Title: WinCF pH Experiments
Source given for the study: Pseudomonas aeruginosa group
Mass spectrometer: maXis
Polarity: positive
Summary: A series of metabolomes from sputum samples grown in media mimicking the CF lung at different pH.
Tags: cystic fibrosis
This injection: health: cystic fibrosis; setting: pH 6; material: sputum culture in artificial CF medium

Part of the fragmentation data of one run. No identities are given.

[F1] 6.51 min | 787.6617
92.8571[10] 111.1126[10] 117.0905[12] 138.0504[21] 140.0663[16] 147.0490[11] 155.1755[9] 156.9536[14] 158.0387[8] 158.9672[10] 164.0065[12] 181.1581[12] 184.0732[100] 185.0764[10] 186.0787[10] 187.1218[10] 212.0903[10] 221.1092[8] 229.1438[10] 249.1795[10] 261.9403[11] 265.2515[8] 287.1605[8] 308.2917[9] 341.2965[11] 352.2829[9] 416.8734[9] 478.8821[9] 492.8854[9] 493.0443[9] 505.8336[10] 523.9969[12] 605.5449[36] 606.5491[10] 643.1156[11] 689.6447[9]

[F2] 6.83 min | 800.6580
184.0727[100] 185.0773[11] 185.1152[11] 198.2211[8] 204.0851[8] 217.0668[9] 244.1099[8] 257.1338[8] 264.2724[16] 285.9657[10] 310.8906[12] 321.1343[10] 332.9753[10] 337.2692[9] 356.3541[13] 358.6994[9] 360.8674[8] 372.1658[9] 390.7728[9] 419.3083[11] 423.2823[9] 461.0813[8] 470.0022[9] 473.1837[8] 496.2057[9] 534.1249[9] 536.4935[9] 591.5823[10] 600.6160[9] 620.6061[15] 632.7936[8] 661.6215[15] 662.6191[13] 701.3880[8] 765.2465[8] 782.6578[9]

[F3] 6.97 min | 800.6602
81.8798[7] 98.9833[6] 104.1048[7] 112.8968[6] 135.0935[6] 150.1777[7] 184.0727[100] 185.0734[6] 185.0992[8] 192.1810[6] 211.2001[5] 235.2446[5] 251.7407[6] 256.9429[5] 264.2722[11] 265.2754[6] 284.8679[6] 296.8136[6] 308.2574[6] 319.1788[6] 321.2807[6] 329.9971[5] 341.2457[6] 355.2222[6] 402.2558[6] 404.1997[6] 478.7525[8] 498.0899[6] 531.2398[5] 561.5129[6] 603.2844[7] 615.0590[6] 617.1066[6] 620.6059[8] 634.8411[6] 679.3541[6]

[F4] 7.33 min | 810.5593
84.0308[9] 86.0951[11] 87.0440[9] 109.1002[10] 133.0856[25] 137.0974[8] 146.0317[9] 147.0780[8] 164.9274[9] 177.1136[9] 184.0735[100] 185.0739[18] 186.0744[8] 206.0925[10] 208.0039[9] 247.2057[9] 261.2340[8] 278.8746[9] 291.2290[12] 292.2429[9] 293.2360[10] 297.2972[13] 309.9774[9] 315.1857[9] 322.8295[8] 331.2121[8] 387.0381[10] 397.9147[8] 438.2134[8] 551.5057[12] 588.1438[9] 626.5853[13] 632.1057[8] 681.0454[8] 743.2759[8] 810.5651[13]

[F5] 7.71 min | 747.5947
46.9373[6] 104.1068[4] 106.0753[5] 126.0523[5] 137.1297[5] 138.0554[6] 139.0557[5] 184.0720[100] 184.1142[5] 185.0789[8] 204.0881[13] 205.0946[5] 205.1885[4] 268.2812[4] 299.2054[5] 310.3024[4] 315.2310[5] 325.2765[4] 341.3100[4] 347.2586[5] 365.1437[5] 365.2657[5] 385.2697[4] 387.2838[4] 447.2972[4] 450.9580[7] 490.1673[4] 497.3936[4] 544.3822[5] 575.5032[4] 603.5292[15] 603.5920[4] 604.5362[9] 605.5505[25] 606.5496[9] 634.5936[5]

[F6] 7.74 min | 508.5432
89.1070[14] 98.9911[12] 143.0465[13] 148.0851[9] 149.0203[15] 155.0074[12] 160.8855[12] 164.9220[10] 176.0420[9] 204.0818[9] 207.0663[8] 211.0873[9] 212.0241[10] 232.1086[10] 234.8757[8] 250.1567[8] 251.1575[10] 277.2333[8] 278.0481[8] 282.1767[13] 284.2937[9] 285.3198[8] 292.2252[9] 309.2737[8] 321.2438[11] 322.2433[20] 323.2468[10] 344.3002[8] 367.1861[9] 370.1823[10] 371.2118[11] 393.2210[8] 409.1783[8] 467.3087[8] 505.2399[8] 508.5456[100]

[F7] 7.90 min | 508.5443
118.0809[11] 126.0677[10] 143.0392[11] 177.1063[13] 180.9067[10] 184.0645[14] 191.0058[12] 191.1459[9] 202.0341[10] 209.1019[10] 230.1440[9] 237.1780[9] 241.1158[13] 247.1442[9] 254.1493[10] 254.2130[11] 254.2824[9] 270.2803[11] 279.1858[12] 282.3199[12] 297.2411[10] 298.2738[11] 301.1576[13] 303.2379[10] 321.3372[9] 327.0638[10] 336.2513[9] 349.2324[13] 369.1270[9] 390.8080[10] 391.2797[13] 439.3070[10] 446.2671[9] 453.3578[12] 491.2805[12] 508.5443[100]

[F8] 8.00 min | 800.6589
184.0733[100] 185.0756[9] 264.2674[16] 265.2749[5] 282.2809[6] 356.3637[7] 574.5829[3] 590.5781[4] 602.5866[13] 603.5865[3] 604.5980[3] 620.5987[11] 661.6133[3] 689.6345[3] 741.5486[4] 782.6439[5]

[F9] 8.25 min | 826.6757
86.1023[4] 89.1070[4] 98.9773[4] 168.0614[4] 184.0737[100] 185.0829[6] 186.0757[7] 264.2693[11] 282.2689[4] 321.2404[4] 323.1896[5] 340.2952[4] 366.1361[4] 409.2869[4] 503.8022[4] 509.2871[4] 524.2756[4] 551.4990[6] 551.9073[4] 562.2571[4] 616.6116[7] 628.5992[12] 629.5982[5] 630.6128[8] 642.6168[4] 646.6104[7] 647.6252[4] 655.6586[4] 687.6157[6] 782.5830[4] 785.6221[4] 808.6733[4] 809.6841[4] 822.6384[6] 823.6438[4] 824.6412[4]

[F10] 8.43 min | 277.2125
79.0129[9] 95.0847[15] 109.0998[10] 121.0275[26] 144.0681[16] 147.0804[10] 149.0229[100] 150.0191[11] 150.8188[13] 150.8359[11] 152.0860[11] 163.1168[16] 168.0998[14] 193.0828[12] 201.0408[11] 236.1048[8]

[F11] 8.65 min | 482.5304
110.1094[10] 123.1259[14] 127.0856[8] 128.0690[9] 149.0933[8] 151.0732[11] 153.1202[9] 156.1184[11] 164.1012[8] 184.0731[11] 185.0777[9] 189.1700[11] 196.1002[10] 203.1777[13] 205.1232[9] 229.0813[9] 230.2400[8] 240.2314[10] 254.2843[12] 258.2855[11] 285.1802[9] 286.3092[9] 307.1628[9] 324.3704[9] 344.3080[9] 371.3272[10] 374.3364[9] 392.2486[8] 417.3090[8] 457.3168[8] 464.5070[22] 465.5212[13] 471.3013[10] 480.5224[12] 480.5578[22] 482.5303[100]

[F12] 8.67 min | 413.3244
95.0868[18] 96.0881[11] 101.0687[9] 103.0367[8] 109.1000[8] 123.1125[7] 137.0575[6] 137.0925[11] 139.0779[10] 184.0698[13] 184.1781[8] 189.1589[7] 210.1037[7] 219.2072[7] 221.1835[8] 225.1568[6] 231.1980[9] 251.1261[9] 251.2363[9] 255.1743[7] 259.2390[6] 264.2644[8] 264.2914[8] 271.2096[8] 281.0460[6] 283.3199[10] 302.2630[7] 323.2934[7] 324.3379[10] 327.2153[10] 347.2944[8] 366.4020[8] 379.4105[15] 394.3730[8] 395.4079[8] 413.3234[100]
